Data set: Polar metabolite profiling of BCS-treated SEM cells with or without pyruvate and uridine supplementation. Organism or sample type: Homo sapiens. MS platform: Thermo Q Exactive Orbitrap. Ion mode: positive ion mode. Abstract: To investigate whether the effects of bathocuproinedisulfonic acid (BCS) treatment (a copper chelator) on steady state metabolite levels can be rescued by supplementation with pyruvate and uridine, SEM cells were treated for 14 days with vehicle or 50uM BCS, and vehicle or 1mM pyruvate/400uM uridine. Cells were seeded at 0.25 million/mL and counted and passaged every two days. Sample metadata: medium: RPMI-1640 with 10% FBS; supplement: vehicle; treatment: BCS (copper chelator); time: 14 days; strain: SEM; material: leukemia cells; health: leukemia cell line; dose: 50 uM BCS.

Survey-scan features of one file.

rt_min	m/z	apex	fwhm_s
10.18	181.122	4.9e4	96
10.18	179.091	4.7e4	12
10.18	184.047	4.1e4	9
10.18	89.071	3.8e4	9
10.20	174.039	3.7e5	13
10.20	855.056	2.4e5	10
10.20	212.042	1.8e5	9
10.20	642.027	1.4e5	12
10.20	611.096	1.4e5	13
10.20	234.108	1.3e5	13
10.20	877.036	9.4e4	11
10.20	414.058	9.4e4	14
10.20	337.086	6.2e4	24
10.20	141.018	6.1e4	27
10.20	722.503	5.6e4	29
10.20	276.070	5.4e4	15
10.20	471.998	4.8e4	17
10.20	193.133	4.6e4	159
10.20	248.076	4.2e4	21
10.20	162.112	4.2e4	27
10.23	348.068	3.1e5	14
10.23	224.076	2.9e5	20
10.23	428.081	1.3e5	18
10.23	337.029	1.2e5	10
10.23	506.012	1.2e5	17
10.23	660.039	8.8e4	12
10.23	965.091	7.8e4	9
10.23	446.092	7.1e4	15
10.23	431.381	6.3e4	76
10.23	301.065	6.2e4	15
10.23	84.055	5.5e4	9
10.23	253.066	5.3e4	18
10.23	114.055	4.2e4	46
10.23	190.034	4.1e4	7
10.23	279.179	4.0e4	21
10.23	159.112	4.0e4	140
10.25	191.066	5.3e5	17
10.25	293.097	4.4e5	12
10.25	138.055	4.2e5	12
10.25	186.062	3.5e5	14
